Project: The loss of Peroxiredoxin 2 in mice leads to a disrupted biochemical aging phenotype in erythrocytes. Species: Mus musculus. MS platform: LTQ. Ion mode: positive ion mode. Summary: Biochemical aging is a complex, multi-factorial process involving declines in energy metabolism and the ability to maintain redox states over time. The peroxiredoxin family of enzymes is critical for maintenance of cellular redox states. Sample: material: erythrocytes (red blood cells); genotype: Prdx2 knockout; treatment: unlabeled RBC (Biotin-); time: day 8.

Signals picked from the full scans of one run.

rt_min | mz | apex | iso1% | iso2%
3.71 | 393.0 | 8.9e3 | - | -
3.71 | 259.4 | 7.4e3 | - | -
3.72 | 401.3 | 3.9e4 | - | -
3.72 | 176.1 | 2.5e4 | - | -
3.72 | 409.3 | 1.5e4 | - | -
3.72 | 384.3 | 1.1e4 | - | -
3.72 | 408.3 | 2.4e4 | - | -
3.72 | 225.1 | 1.6e4 | - | -
3.72 | 410.2 | 1.4e4 | - | -
3.72 | 405.6 | 7.0e3 | - | -
3.73 | 439.3 | 8.5e3 | - | -
3.73 | 454.0 | 8.3e3 | - | -
3.75 | 143.2 | 2.7e4 | - | -
3.75 | 390.4 | 8.6e3 | - | -
3.75 | 164.1 | 4.5e4 | - | -
3.75 | 160.2 | 2.7e4 | - | -
3.75 | 121.2 | 1.7e4 | - | -
3.75 | 388.2 | 7.6e3 | - | -
3.75 | 371.3 | 7.1e3 | - | -
3.77 | 394.4 | 4.6e4 | - | -
3.77 | 240.1 | 3.4e4 | - | -
3.77 | 423.3 | 3.4e4 | 16 | -
3.77 | 358.2 | 1.0e4 | - | -
3.77 | 359.1 | 7.1e3 | - | -
3.78 | 321.1 | 3.3e4 | - | -
3.78 | 413.2 | 1.3e4 | - | -
3.78 | 315.3 | 1.1e4 | - | -
3.78 | 421.4 | 7.2e3 | - | -
3.78 | 430.2 | 1.8e4 | - | -
3.80 | 101.1 | 5.8e4 | - | -
3.80 | 163.1 | 3.9e4 | - | -
3.80 | 341.1 | 7.0e3 | - | -
3.81 | 378.0 | 2.0e4 | 41 | -
3.81 | 118.2 | 1.9e4 | - | -
3.81 | 377.0 | 1.6e4 | - | -
3.81 | 376.0 | 1.0e4 | - | -
3.81 | 361.2 | 7.9e3 | - | -
3.82 | 259.1 | 3.5e4 | - | -
3.82 | 319.1 | 1.8e4 | - | -
3.82 | 445.4 | 2.7e4 | - | -
3.83 | 452.3 | 1.8e4 | 24 | -
3.83 | 445.1 | 1.7e4 | - | -
3.84 | 406.3 | 7.4e3 | - | -
3.85 | 328.2 | 8.5e3 | - | -
3.85 | 446.1 | 6.5e3 | - | -
3.86 | 243.1 | 1.9e4 | - | -
3.86 | 367.3 | 8.1e3 | - | -
3.87 | 146.2 | 1.5e4 | - | -
3.87 | 811.1 | 1.0e4 | 75 | -
3.87 | 336.2 | 8.6e3 | - | -
3.87 | 467.2 | 2.1e4 | - | -
3.87 | 458.3 | 1.5e4 | 45 | -
3.87 | 719.0 | 1.4e4 | 21 | -
3.87 | 468.1 | 1.3e4 | - | -
3.87 | 375.4 | 7.5e3 | - | -
3.88 | 474.3 | 2.3e4 | - | -
3.88 | 465.8 | 7.3e3 | - | -
3.88 | 470.1 | 6.8e3 | 36 | -
3.88 | 344.3 | 6.6e3 | - | -
3.89 | 348.1 | 7.3e3 | - | -
3.89 | 429.2 | 6.8e3 | - | -
3.89 | 337.0 | 6.7e3 | - | -
3.90 | 370.2 | 6.9e3 | - | -
3.90 | 372.3 | 6.6e3 | - | -
3.91 | 242.2 | 2.1e4 | - | -
3.91 | 409.3 | 9.7e3 | - | -
3.91 | 370.8 | 7.7e3 | - | -
3.92 | 211.1 | 3.5e4 | - | -
3.92 | 305.1 | 1.3e4 | - | -
3.92 | 435.3 | 6.9e3 | - | -
3.92 | 489.3 | 3.5e4 | 17 | -
3.92 | 329.8 | 2.5e4 | - | -
3.92 | 496.2 | 1.7e4 | 27 | -
3.92 | 487.9 | 7.6e3 | - | -
3.93 | 876.3 | 2.9e4 | 59 | -
3.93 | 496.7 | 1.2e4 | 40 | -
3.93 | 371.9 | 7.1e3 | - | -
3.94 | 310.1 | 3.9e4 | 31 | -
3.94 | 321.1 | 1.7e4 | - | -
3.94 | 319.9 | 1.7e4 | - | -
3.94 | 423.2 | 7.8e3 | - | -
3.95 | 318.9 | 1.8e4 | - | -
3.95 | 302.1 | 1.2e4 | - | -
3.95 | 320.2 | 9.1e3 | - | -
3.96 | 190.1 | 5.6e4 | - | -
3.96 | 172.3 | 5.0e4 | - | -
3.96 | 221.9 | 4.8e4 | - | -
3.96 | 194.3 | 4.0e4 | - | -
3.96 | 227.1 | 3.7e4 | - | -
3.96 | 511.4 | 2.6e4 | 35 | -
3.96 | 434.2 | 1.0e4 | - | -
3.96 | 276.1 | 9.7e3 | - | -
3.97 | 471.1 | 3.9e4 | 30 | 9
3.97 | 518.3 | 2.0e4 | 29 | -
3.97 | 811.8 | 7.0e3 | - | -
3.98 | 218.0 | 4.9e4 | - | -
3.98 | 153.2 | 3.0e4 | - | -
3.98 | 366.2 | 1.2e4 | - | -
3.98 | 382.3 | 7.3e3 | - | -
3.98 | 377.3 | 7.1e3 | - | -
3.99 | 520.1 | 6.8e3 | - | -
4.00 | 333.0 | 1.0e4 | - | -
4.01 | 533.3 | 2.5e4 | 33 | -
4.01 | 540.4 | 1.8e4 | - | -
4.01 | 535.9 | 7.8e3 | - | -
4.02 | 540.8 | 7.9e3 | - | -
4.02 | 475.8 | 7.4e3 | - | -
4.03 | 304.1 | 1.4e4 | - | -
4.03 | 285.1 | 1.2e4 | - | -
4.03 | 351.1 | 7.8e3 | - | -
4.03 | 370.3 | 7.3e3 | - | -
4.03 | 191.1 | 2.0e4 | - | -
4.03 | 496.0 | 1.6e4 | - | -
4.03 | 296.0 | 1.5e4 | - | -
4.04 | 555.2 | 2.0e4 | 44 | -
4.04 | 336.2 | 9.5e3 | - | -
4.04 | 338.1 | 7.2e3 | - | -
4.05 | 911.2 | 7.6e3 | - | -
4.06 | 410.9 | 2.0e4 | - | -
4.06 | 562.1 | 1.1e4 | 45 | -
4.06 | 408.5 | 1.2e4 | - | -
4.06 | 650.2 | 9.4e3 | 52 | -
4.06 | 318.0 | 7.8e3 | - | -
4.07 | 337.1 | 8.8e3 | - | -
4.07 | 425.3 | 7.4e3 | - | -
4.08 | 478.3 | 4.7e4 | 15 | -
4.08 | 359.3 | 1.2e4 | - | -
4.08 | 577.5 | 2.4e4 | 37 | -
4.08 | 329.3 | 2.1e4 | - | -
4.09 | 133.1 | 2.2e4 | - | -
4.09 | 584.4 | 1.3e4 | 29 | -
4.09 | 810.8 | 1.1e4 | - | -
4.09 | 479.0 | 1.0e4 | - | -
4.10 | 124.1 | 5.7e4 | - | -
4.10 | 332.3 | 3.5e4 | - | -
4.10 | 155.1 | 2.9e4 | - | -
4.10 | 410.1 | 1.4e4 | - | -
4.11 | 356.1 | 3.7e4 | 34 | 29
4.11 | 369.3 | 1.1e4 | - | -
4.11 | 461.1 | 7.2e3 | - | -
4.11 | 286.1 | 1.4e4 | - | -
4.11 | 599.9 | 1.0e4 | - | -
4.12 | 599.3 | 1.7e4 | - | -
4.12 | 606.2 | 1.3e4 | 63 | -
4.12 | 409.0 | 1.2e4 | - | -
4.12 | 414.3 | 1.2e4 | - | -
4.12 | 282.1 | 9.8e3 | - | -
4.13 | 412.4 | 1.1e4 | - | -
4.13 | 606.6 | 1.1e4 | - | -
4.13 | 453.9 | 1.1e4 | - | -
4.13 | 270.0 | 3.0e4 | - | -
4.13 | 216.1 | 2.4e4 | - | -
4.13 | 277.1 | 1.2e4 | - | -
4.13 | 409.6 | 1.1e4 | - | -
4.13 | 292.1 | 1.1e4 | - | -
4.13 | 609.4 | 8.5e3 | 51 | -
4.14 | 336.7 | 8.7e3 | - | -
4.14 | 441.4 | 7.0e3 | - | -
4.15 | 628.5 | 8.3e3 | - | -
4.16 | 410.5 | 1.5e4 | - | -
4.16 | 326.3 | 1.3e4 | - | -
4.16 | 368.2 | 1.2e4 | - | -
4.16 | 113.2 | 8.8e3 | - | -
4.16 | 347.1 | 2.5e4 | 22 | -
4.16 | 361.2 | 7.2e3 | - | -
4.16 | 450.2 | 7.1e3 | - | -
4.17 | 301.2 | 2.1e4 | - | -
4.17 | 410.9 | 1.7e4 | - | -
4.18 | 255.0 | 4.4e4 | - | -
4.18 | 218.1 | 4.0e4 | - | -
4.18 | 405.4 | 1.6e4 | - | -
4.18 | 388.3 | 8.9e3 | - | -
4.18 | 575.1 | 7.9e3 | - | -
4.18 | 382.0 | 6.8e3 | - | -
4.18 | 226.1 | 3.0e4 | - | -
4.18 | 253.2 | 2.3e4 | - | -
4.18 | 643.5 | 1.4e4 | - | -
4.18 | 319.0 | 7.9e3 | - | -
4.18 | 650.4 | 6.6e3 | - | -
4.18 | 476.4 | 6.6e3 | - | -
4.19 | 340.2 | 8.1e3 | - | -
4.19 | 320.2 | 7.9e3 | - | -
4.20 | 194.3 | 5.8e4 | - | -
4.20 | 389.2 | 1.7e4 | - | -
4.20 | 315.1 | 1.6e4 | - | -
4.20 | 463.2 | 7.2e3 | - | -
4.20 | 411.5 | 3.9e4 | - | -
4.20 | 390.3 | 2.9e4 | - | -
4.20 | 142.3 | 9.0e3 | - | -
4.20 | 616.9 | 8.4e3 | - | -
4.20 | 376.2 | 7.8e3 | - | -
4.20 | 673.0 | 7.2e3 | - | -
4.20 | 381.3 | 6.6e3 | - | -
4.21 | 592.9 | 5.5e4 | 35 | 12
4.21 | 502.0 | 1.4e4 | 40 | -
4.21 | 374.0 | 1.4e4 | - | -
4.21 | 670.0 | 1.1e4 | - | -
4.21 | 665.6 | 1.1e4 | - | -
4.21 | 353.5 | 8.1e3 | - | -
4.21 | 631.2 | 7.5e3 | - | -
